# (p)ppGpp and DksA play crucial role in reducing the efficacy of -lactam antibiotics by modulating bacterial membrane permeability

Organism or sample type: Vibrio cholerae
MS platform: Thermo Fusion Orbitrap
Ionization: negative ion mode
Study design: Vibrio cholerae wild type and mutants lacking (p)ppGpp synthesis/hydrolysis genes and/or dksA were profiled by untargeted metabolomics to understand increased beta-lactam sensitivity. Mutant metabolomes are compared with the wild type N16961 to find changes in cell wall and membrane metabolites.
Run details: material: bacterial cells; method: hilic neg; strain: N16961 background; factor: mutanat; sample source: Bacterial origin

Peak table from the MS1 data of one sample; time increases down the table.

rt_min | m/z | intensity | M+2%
2.38 | 433.4922 | 8.5e3 | -
2.41 | 697.3302 | 5.2e4 | -
2.41 | 331.4800 | 4.6e4 | -
2.41 | 463.9880 | 4.4e4 | -
2.41 | 945.5112 | 4.0e4 | -
2.41 | 490.4898 | 3.7e4 | -
2.41 | 678.3309 | 3.4e4 | -
2.41 | 978.0173 | 2.7e4 | -
2.41 | 942.0167 | 2.7e4 | -
2.41 | 661.3291 | 2.5e4 | -
2.41 | 729.3373 | 2.4e4 | -
2.41 | 841.3350 | 2.4e4 | -
2.41 | 977.3517 | 2.3e4 | -
2.41 | 820.3391 | 2.2e4 | -
2.41 | 605.6629 | 2.1e4 | -
2.41 | 587.9952 | 2.1e4 | -
2.41 | 146.9669 | 2.0e4 | -
2.41 | 890.0115 | 1.9e4 | -
2.41 | 642.9956 | 1.9e4 | -
2.41 | 291.2098 | 1.8e4 | -
2.41 | 819.6733 | 1.8e4 | -
2.41 | 928.3425 | 1.8e4 | -
2.41 | 976.6863 | 1.6e4 | -
2.41 | 946.6755 | 1.4e4 | -
2.41 | 604.3317 | 1.3e4 | -
2.41 | 943.3471 | 1.3e4 | -
2.41 | 461.6583 | 1.3e4 | -
2.41 | 585.9978 | 1.3e4 | -
2.41 | 749.6675 | 1.2e4 | -
2.41 | 693.6689 | 1.2e4 | -
2.41 | 443.3248 | 1.1e4 | -
2.41 | 598.4932 | 1.0e4 | -
2.44 | 980.6802 | 5.5e4 | -
2.44 | 980.0145 | 5.3e4 | 73
2.44 | 659.3319 | 3.9e4 | -
2.44 | 383.4848 | 3.3e4 | -
2.44 | 436.4880 | 3.3e4 | -
2.44 | 767.3355 | 3.3e4 | -
2.44 | 357.9816 | 3.2e4 | -
2.44 | 199.9703 | 3.1e4 | -
